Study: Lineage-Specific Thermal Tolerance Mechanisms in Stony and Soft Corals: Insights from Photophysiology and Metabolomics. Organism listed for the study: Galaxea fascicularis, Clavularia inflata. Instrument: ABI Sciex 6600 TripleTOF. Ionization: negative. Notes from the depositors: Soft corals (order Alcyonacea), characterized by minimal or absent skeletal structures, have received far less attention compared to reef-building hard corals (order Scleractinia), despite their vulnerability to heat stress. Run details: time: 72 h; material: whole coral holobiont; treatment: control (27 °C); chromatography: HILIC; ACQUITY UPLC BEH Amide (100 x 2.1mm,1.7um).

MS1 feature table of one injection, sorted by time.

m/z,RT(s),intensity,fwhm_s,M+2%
229.108,319,2.6e6,3,-
178.044,319,1.5e6,11,-
217.083,319,1.1e6,4,-
268.094,319,9.5e5,3,-
105.019,319,8.7e5,19,-
441.142,319,6.7e5,3,-
295.119,320,1.0e7,4,-
311.110,320,5.6e6,6,27
251.129,320,5.6e6,4,-
243.992,320,5.0e6,7,-
122.976,320,3.0e6,3,-
145.014,320,2.6e6,8,-
302.056,320,1.6e6,8,-
327.087,320,9.5e5,5,-
393.100,320,9.4e5,8,34
145.064,320,7.4e5,4,-
166.048,320,7.2e5,7,-
126.056,320,6.9e5,9,-
226.057,321,6.8e6,12,13
398.167,321,5.9e6,4,-
289.070,321,3.5e6,4,35
87.009,321,3.2e6,19,-
101.024,321,2.3e6,17,-
231.099,321,1.7e6,3,-
515.179,321,1.5e6,3,-
311.123,321,1.4e6,6,-
409.077,321,1.1e6,8,-
99.009,321,1.1e6,7,-
316.089,321,9.4e5,3,-
387.109,321,9.1e5,5,-
242.035,321,3.5e6,11,-
242.044,321,2.7e6,3,-
415.095,322,8.3e5,7,-
246.062,323,1.4e7,3,2
243.008,323,1.3e6,4,-
202.072,323,1.1e6,3,-
240.015,323,1.0e6,9,-
99.009,323,1.0e6,4,-
491.079,323,7.1e5,10,-
257.060,324,1.4e6,3,-
452.179,324,1.0e6,3,-
308.061,324,8.6e5,13,-
82.041,325,4.8e6,28,-
164.021,325,9.4e5,3,-
359.968,325,1.5e6,3,-
99.020,326,8.9e6,4,-
384.046,326,1.3e6,13,-
185.082,326,8.7e5,4,-
242.079,326,6.6e5,3,-
390.063,326,6.5e5,17,-
368.069,327,1.3e6,17,-
197.808,329,3.9e6,3,-
187.098,329,3.7e6,3,-
195.811,329,3.1e6,3,-
199.805,329,1.8e6,5,-
110.025,329,1.4e6,5,-
486.250,329,1.2e6,4,-
224.033,329,8.8e5,3,-
232.046,329,1.1e6,3,-
149.046,330,5.2e6,4,-
137.987,331,1.3e6,3,-
259.013,331,9.1e5,3,-
374.992,331,7.0e5,11,-
99.020,331,8.5e6,4,-
283.029,332,9.5e5,11,-
245.043,333,1.3e7,3,-
194.906,333,5.2e6,5,-
359.015,333,1.6e6,13,17
195.906,333,8.8e5,4,-
341.109,333,4.1e6,3,-
160.062,333,3.8e6,6,-
172.958,333,1.9e6,5,-
343.037,333,9.2e5,11,30
404.105,333,8.5e5,3,-
154.947,333,8.1e5,6,-
112.040,334,5.8e6,3,-
197.808,334,5.1e6,3,-
195.811,334,3.6e6,3,-
199.805,334,2.4e6,3,-
205.000,334,2.1e6,39,-
486.250,334,1.6e6,3,-
134.895,334,1.5e6,3,-
377.086,334,1.4e6,3,-
120.009,334,1.0e6,3,-
140.072,335,1.1e7,3,-
301.141,335,6.2e6,4,-
184.062,335,2.9e6,3,-
213.017,335,9.6e5,6,-
283.130,335,8.1e5,3,-
320.092,335,7.4e5,3,-
207.114,335,6.8e5,3,-
685.161,338,1.2e6,4,-
180.064,339,3.1e6,3,-
121.030,339,1.9e6,5,-
165.019,340,5.3e6,4,-
686.811,340,9.7e5,7,62
628.770,340,7.4e5,9,-
392.880,341,2.8e6,8,30
232.046,341,1.8e6,3,-
490.857,341,1.6e6,8,-
238.859,341,1.5e6,7,-
114.980,341,1.4e6,8,-
352.867,341,8.1e5,7,-
292.828,341,6.7e5,6,-
99.020,341,8.7e6,5,-
236.861,341,7.0e6,7,-
160.062,341,3.2e6,5,-
294.903,341,3.2e6,7,-
334.838,341,3.0e6,7,-
350.869,341,2.5e6,8,-
252.893,341,2.4e6,7,-
588.835,341,1.6e6,8,48
448.847,341,1.3e6,8,-
99.009,341,1.2e6,17,-
546.824,341,1.2e6,8,-
432.815,341,1.1e6,7,-
644.801,341,1.0e6,8,-
336.836,341,8.8e5,7,-
296.901,341,8.2e5,5,-
530.793,341,8.1e5,8,-
158.970,341,6.6e5,7,-
159.030,342,3.9e6,14,-
726.746,342,8.3e5,6,-
88.040,343,1.0e6,13,-
94.981,343,8.9e5,14,-
99.009,344,1.2e6,11,-
198.992,345,2.6e6,4,-
138.971,345,2.5e6,3,-
193.035,347,3.7e6,8,-
163.025,347,1.3e6,22,-
145.070,347,6.6e5,7,-
157.098,348,3.1e6,5,-
202.120,348,1.3e6,17,-
184.109,348,1.2e6,7,-
113.108,348,9.7e5,5,-
71.014,348,7.8e5,13,-
158.046,349,9.5e6,7,-
167.046,349,7.6e6,3,-
197.057,349,9.9e6,3,-
170.046,349,3.3e6,4,-
319.115,349,2.0e6,3,-
146.082,349,1.8e6,4,-
220.119,349,1.3e6,4,-
165.041,349,8.7e5,24,-
87.020,350,5.3e6,85,-
157.062,350,2.3e6,5,-
99.020,351,9.3e6,8,-
101.024,351,2.4e6,6,-
486.250,351,1.4e6,7,-
212.068,352,9.3e5,9,-
99.020,353,9.3e6,6,-
82.041,353,4.8e6,5,-
341.077,353,8.3e5,5,-
149.072,353,1.1e7,4,-
145.014,353,5.5e6,5,-
101.024,353,4.9e6,5,-
509.188,353,3.7e6,3,-
525.161,353,3.6e6,3,-
225.088,353,2.7e6,5,-
167.083,353,1.8e6,4,-
81.046,353,6.7e5,5,-
82.030,354,2.8e6,34,-
325.089,354,2.7e6,5,15
325.102,354,2.7e6,5,-
129.019,354,2.3e6,9,-
384.153,354,1.3e6,3,-
341.065,354,1.1e6,5,-
423.067,354,8.1e5,5,-
407.093,355,7.9e5,5,-
269.114,355,1.3e6,3,-
251.104,355,7.9e5,3,-
130.051,356,8.8e5,9,-
125.025,356,8.7e5,3,-
193.072,357,2.3e6,4,-
205.035,357,7.7e5,4,-
99.045,357,6.9e5,5,-
161.046,358,3.9e6,5,-
172.063,359,1.2e6,25,-
404.105,360,4.0e6,4,-
377.086,360,2.1e6,4,-
286.087,360,9.6e5,7,-
401.130,360,9.3e5,3,-
379.082,360,6.7e5,3,-
236.990,360,9.5e5,11,-
503.162,361,7.7e5,4,-
359.015,362,1.7e6,10,-
374.992,362,6.6e5,9,-
267.072,362,8.8e6,3,3
194.906,362,8.7e6,10,-
195.906,362,1.4e6,9,-
176.093,362,1.1e6,17,-
179.056,362,9.8e5,7,-
117.929,362,9.0e5,12,-
343.037,362,8.8e5,10,-
116.929,363,7.8e6,12,-
205.000,363,1.9e6,18,-
191.020,364,2.9e6,3,-
145.014,364,2.6e6,3,-
195.051,364,1.6e6,3,-
164.039,364,1.5e6,3,-
